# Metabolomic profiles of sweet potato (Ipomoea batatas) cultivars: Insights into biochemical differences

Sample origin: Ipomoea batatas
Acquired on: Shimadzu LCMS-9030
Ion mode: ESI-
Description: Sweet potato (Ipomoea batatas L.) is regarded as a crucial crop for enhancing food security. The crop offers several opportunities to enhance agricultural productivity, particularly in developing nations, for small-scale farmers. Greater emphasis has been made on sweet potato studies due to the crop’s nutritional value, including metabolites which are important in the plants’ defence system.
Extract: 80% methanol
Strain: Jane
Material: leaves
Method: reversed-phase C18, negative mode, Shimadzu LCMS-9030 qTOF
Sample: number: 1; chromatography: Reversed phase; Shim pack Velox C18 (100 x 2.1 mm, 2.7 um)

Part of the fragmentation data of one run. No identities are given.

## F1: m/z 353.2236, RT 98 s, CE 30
134.0369 / 10
135.0447 / 83
161.0243 / 7
179.0349 / 35
191.0560 / 100

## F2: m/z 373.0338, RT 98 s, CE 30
149.0605 / 100

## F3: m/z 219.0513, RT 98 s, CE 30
111.0096 / 100

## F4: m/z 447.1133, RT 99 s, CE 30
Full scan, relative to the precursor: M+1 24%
152.0110 / 100
153.0180 / 28

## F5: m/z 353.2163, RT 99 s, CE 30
134.0368 / 9
135.0446 / 84
161.0245 / 4
179.0348 / 31
191.0559 / 100

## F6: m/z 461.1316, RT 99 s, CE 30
167.0345 / 100

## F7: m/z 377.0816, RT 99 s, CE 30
161.0218 / 100

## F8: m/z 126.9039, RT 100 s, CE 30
126.9035 / 100

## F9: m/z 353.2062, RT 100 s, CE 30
134.0369 / 10
135.0448 / 75
161.0240 / 5
179.0350 / 29
191.0560 / 100

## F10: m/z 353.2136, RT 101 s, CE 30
127.0400 / 4
134.0366 / 9
135.0448 / 80
173.0454 / 5
179.0346 / 38
191.0563 / 100
191.1348 / 5

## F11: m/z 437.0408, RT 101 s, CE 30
135.0448 / 92
216.9889 / 100

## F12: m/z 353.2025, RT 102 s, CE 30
134.0368 / 9
135.0449 / 82
161.0239 / 4
179.0344 / 36
191.0559 / 100

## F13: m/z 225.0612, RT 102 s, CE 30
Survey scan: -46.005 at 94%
210.4708 / 100

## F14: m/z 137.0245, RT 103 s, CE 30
119.0101 / 100

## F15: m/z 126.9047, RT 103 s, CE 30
126.9045 / 100

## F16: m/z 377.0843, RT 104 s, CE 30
176.9762 / 100

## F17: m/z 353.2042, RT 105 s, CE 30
127.0394 / 5
134.0366 / 8
135.0449 / 72
161.0237 / 7
179.0347 / 35
191.0556 / 100

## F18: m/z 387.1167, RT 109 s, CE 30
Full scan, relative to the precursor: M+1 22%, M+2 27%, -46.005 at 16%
116.7897 / 100

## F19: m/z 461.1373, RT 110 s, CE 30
167.0363 / 100

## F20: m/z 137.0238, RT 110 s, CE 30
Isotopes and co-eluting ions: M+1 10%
108.0212 / 100
137.0234 / 45

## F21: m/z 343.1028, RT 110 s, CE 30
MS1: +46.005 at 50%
165.0201 / 100

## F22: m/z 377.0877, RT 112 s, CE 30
135.0447 / 100

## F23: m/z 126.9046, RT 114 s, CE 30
126.9054 / 100

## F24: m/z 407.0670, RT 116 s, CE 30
241.0014 / 100

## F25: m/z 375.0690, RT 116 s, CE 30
201.0177 / 100

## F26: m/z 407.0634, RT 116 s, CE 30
241.0005 / 100

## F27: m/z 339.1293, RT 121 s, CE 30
133.0300 / 77
177.0213 / 100

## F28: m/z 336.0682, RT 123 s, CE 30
109.1992 / 100

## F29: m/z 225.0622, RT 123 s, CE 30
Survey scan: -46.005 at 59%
130.6153 / 100

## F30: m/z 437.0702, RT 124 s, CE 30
391.0634 / 100

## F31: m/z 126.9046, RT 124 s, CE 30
126.9059 / 100

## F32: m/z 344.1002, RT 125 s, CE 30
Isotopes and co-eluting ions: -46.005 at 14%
136.0406 / 100

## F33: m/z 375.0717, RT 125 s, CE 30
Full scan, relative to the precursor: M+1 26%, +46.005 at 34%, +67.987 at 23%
135.0450 / 100

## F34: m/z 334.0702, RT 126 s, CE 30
136.0383 / 100

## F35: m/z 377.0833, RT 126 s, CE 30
177.0197 / 62
179.0345 / 100

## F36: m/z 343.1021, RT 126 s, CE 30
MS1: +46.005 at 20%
165.0205 / 100

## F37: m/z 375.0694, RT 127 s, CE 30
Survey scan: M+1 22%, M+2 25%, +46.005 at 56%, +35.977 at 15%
201.0156 / 100

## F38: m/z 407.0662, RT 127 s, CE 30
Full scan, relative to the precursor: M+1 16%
241.0009 / 100

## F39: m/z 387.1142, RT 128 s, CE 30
112.9843 / 100

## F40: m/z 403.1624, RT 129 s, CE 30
135.7511 / 100

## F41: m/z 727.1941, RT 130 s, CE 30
602.3848 / 100

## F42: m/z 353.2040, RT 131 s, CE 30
109.0302 / 5
111.0453 / 4
135.0450 / 100
171.0292 / 5
173.0457 / 63
179.0336 / 52
191.0561 / 66

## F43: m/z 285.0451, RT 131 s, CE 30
119.0510 / 100

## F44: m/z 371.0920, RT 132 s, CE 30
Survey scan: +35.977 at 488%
207.0490 / 50
209.0555 / 100

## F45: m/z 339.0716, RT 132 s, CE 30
177.0187 / 100

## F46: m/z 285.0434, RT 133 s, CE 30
119.0497 / 100
120.9964 / 58

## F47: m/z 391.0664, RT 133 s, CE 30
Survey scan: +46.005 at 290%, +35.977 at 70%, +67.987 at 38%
147.3988 / 100

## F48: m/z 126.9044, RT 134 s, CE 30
126.9058 / 100

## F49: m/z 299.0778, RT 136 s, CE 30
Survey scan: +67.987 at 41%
137.0251 / 100

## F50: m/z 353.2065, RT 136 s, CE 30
134.0356 / 5
135.0443 / 100
135.1106 / 4
161.0224 / 6
173.0453 / 59
179.0347 / 41
191.0559 / 63

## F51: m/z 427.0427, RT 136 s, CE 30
207.0539 / 100
211.9782 / 49

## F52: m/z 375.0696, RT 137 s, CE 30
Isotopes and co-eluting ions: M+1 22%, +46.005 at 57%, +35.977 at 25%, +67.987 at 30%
201.0170 / 100

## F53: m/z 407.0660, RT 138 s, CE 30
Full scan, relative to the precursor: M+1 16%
138.9684 / 45
175.6721 / 20
241.0013 / 100

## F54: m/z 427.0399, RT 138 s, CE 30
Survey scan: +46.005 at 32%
262.2008 / 46
391.0617 / 100

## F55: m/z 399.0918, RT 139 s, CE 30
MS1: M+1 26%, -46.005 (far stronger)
135.0442 / 100

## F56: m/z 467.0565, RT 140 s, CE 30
207.0493 / 100
207.0562 / 68

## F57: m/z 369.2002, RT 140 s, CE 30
109.0289 / 5
129.0186 / 4
207.0510 / 100

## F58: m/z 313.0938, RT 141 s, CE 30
135.0448 / 100

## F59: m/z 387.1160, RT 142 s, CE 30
135.0455 / 100

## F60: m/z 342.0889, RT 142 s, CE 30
134.0471 / 100

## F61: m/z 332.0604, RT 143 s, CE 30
331.5058 / 100

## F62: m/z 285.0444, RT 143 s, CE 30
119.0486 / 100
120.9963 / 28

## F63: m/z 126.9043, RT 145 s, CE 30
126.9042 / 100

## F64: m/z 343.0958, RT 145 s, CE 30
134.0488 / 100

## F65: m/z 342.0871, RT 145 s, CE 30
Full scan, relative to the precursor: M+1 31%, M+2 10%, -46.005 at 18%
134.0475 / 100

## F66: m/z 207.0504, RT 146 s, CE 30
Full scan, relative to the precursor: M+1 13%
109.0288 / 100

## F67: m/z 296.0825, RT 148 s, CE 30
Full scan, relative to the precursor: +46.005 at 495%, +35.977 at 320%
219.7745 / 100

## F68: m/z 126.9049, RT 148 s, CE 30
126.9040 / 100

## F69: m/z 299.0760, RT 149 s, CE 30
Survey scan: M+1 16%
126.9059 / 100

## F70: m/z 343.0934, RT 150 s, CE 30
134.0463 / 100

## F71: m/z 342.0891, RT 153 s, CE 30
134.0467 / 100

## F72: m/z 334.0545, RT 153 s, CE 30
199.7743 / 100

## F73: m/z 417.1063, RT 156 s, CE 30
152.0112 / 100

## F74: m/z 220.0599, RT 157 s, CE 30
175.0275 / 100
176.0340 / 99

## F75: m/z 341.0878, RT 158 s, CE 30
135.0452 / 100
161.0241 / 56

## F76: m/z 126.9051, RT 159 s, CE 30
126.9048 / 100

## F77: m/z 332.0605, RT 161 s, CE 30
201.5998 / 100

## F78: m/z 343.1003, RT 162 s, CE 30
137.0615 / 73
181.0534 / 100

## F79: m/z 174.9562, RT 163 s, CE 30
151.8028 / 100

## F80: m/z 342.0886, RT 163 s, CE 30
134.0466 / 100

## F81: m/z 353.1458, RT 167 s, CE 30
191.0565 / 100

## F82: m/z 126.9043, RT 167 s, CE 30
126.9037 / 100

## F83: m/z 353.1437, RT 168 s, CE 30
191.0554 / 100

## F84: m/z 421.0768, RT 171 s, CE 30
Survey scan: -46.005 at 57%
375.0719 / 100

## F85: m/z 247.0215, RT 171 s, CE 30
135.0444 / 100

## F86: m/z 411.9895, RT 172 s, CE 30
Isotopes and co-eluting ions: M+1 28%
322.9983 / 40
324.0070 / 100
411.9882 / 34

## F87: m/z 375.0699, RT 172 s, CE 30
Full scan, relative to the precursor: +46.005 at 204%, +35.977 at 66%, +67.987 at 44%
201.0151 / 100

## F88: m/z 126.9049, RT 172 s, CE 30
126.9063 / 100

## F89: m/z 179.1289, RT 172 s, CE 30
106.0421 / 5
107.0500 / 10
108.0214 / 4
117.0346 / 8
134.0368 / 97
135.0448 / 100

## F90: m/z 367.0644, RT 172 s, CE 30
323.0750 / 68
367.0627 / 100

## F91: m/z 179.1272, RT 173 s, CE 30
106.0417 / 6
107.0497 / 12
117.0347 / 8
134.0369 / 89
135.0448 / 100
